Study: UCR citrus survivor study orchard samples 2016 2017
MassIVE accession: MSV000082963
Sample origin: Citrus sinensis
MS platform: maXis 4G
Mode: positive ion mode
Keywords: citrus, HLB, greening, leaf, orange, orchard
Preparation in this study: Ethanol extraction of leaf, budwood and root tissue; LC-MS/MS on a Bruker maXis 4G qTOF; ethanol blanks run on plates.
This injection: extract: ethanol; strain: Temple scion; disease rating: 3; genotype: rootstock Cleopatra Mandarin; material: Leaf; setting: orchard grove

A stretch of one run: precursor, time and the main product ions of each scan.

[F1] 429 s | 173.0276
"Peak m/z","Int."
"88.0171","12"
"102.9695","6"
"112.0348","7"
"125.9841","11"
"132.0073","19"
"145.0625","11"
"148.0123","8"
"149.9370","14"
"150.0119","100"
"151.0116","4"
"160.9708","7"
"170.0393","20"

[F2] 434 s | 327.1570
"Peak m/z","Int."
"77.0051","11"
"121.0977","8"
"155.0848","9"
"199.0734","8"
"239.0675","15"
"251.9131","11"
"253.0734","14"
"280.9306","8"
"285.1076","9"
"293.1469","9"
"297.1087","14"
"298.1148","17"
"310.1068","9"
"327.1609","100"

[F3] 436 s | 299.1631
"Peak m/z","Int."
"131.0535","14"
"159.0421","17"
"175.0418","25"
"180.0832","9"
"187.0357","100"
"188.0443","15"
"200.0773","9"
"201.0296","9"
"215.0231","12"
"230.9301","13"
"242.9156","13"
"243.0981","75"
"262.9253","12"
"296.8709","9"

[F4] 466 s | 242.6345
"Peak m/z","Int."
"86.1234","13"
"118.9209","51"
"120.9981","9"
"133.0450","10"
"136.9310","73"
"154.9377","44"
"172.9508","58"
"190.9617","100"
"192.9657","9"
"195.9672","22"
"200.0585","12"
"201.1813","11"
"213.9739","21"
"227.0699","10"

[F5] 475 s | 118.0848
"Peak m/z","Int."
"88.0243","7"
"89.0595","4"
"118.0843","100"

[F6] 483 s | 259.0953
"Peak m/z","Int."
"84.9584","4"
"102.0469","3"
"149.1418","4"
"189.0582","5"
"202.0217","5"
"217.0043","4"
"227.0681","11"
"229.0458","18"
"234.9387","12"
"241.0964","4"
"248.9374","10"
"252.9509","20"
"254.9631","3"
"259.0946","100"

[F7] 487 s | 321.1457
"Peak m/z","Int."
"111.1208","13"
"152.9514","11"
"199.9407","11"
"223.9266","11"
"232.9379","26"
"254.9252","11"
"270.0537","11"
"271.8617","12"
"272.8865","19"
"274.0740","12"
"288.8849","11"
"296.9081","29"
"316.8323","14"
"321.1482","100"

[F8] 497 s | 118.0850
"Peak m/z","Int."
"76.9268","14"
"88.9383","9"
"118.0847","100"

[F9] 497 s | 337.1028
"Peak m/z","Int."
"149.0047","8"
"153.0922","11"
"166.0786","16"
"213.9154","11"
"224.9108","14"
"276.8755","10"
"286.9220","14"
"288.8815","11"
"306.9090","19"
"310.9172","10"
"312.9366","18"
"313.1686","10"
"335.2242","10"
"337.1011","100"

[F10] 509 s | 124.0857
"Peak m/z","Int."
"84.9584","30"
"102.9699","9"
"122.0245","7"
"124.0845","100"

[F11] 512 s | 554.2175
"Peak m/z","Int."
"183.0819","8"
"211.1499","8"
"289.0869","11"
"306.0653","8"
"310.1058","55"
"311.1059","11"
"323.0815","8"
"338.1015","58"
"339.1078","13"
"382.7776","8"
"468.1494","12"
"508.8225","8"
"527.8391","8"
"554.2188","100"

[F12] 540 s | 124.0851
"Peak m/z","Int."
"85.0474","6"
"102.9676","8"
"124.0858","100"
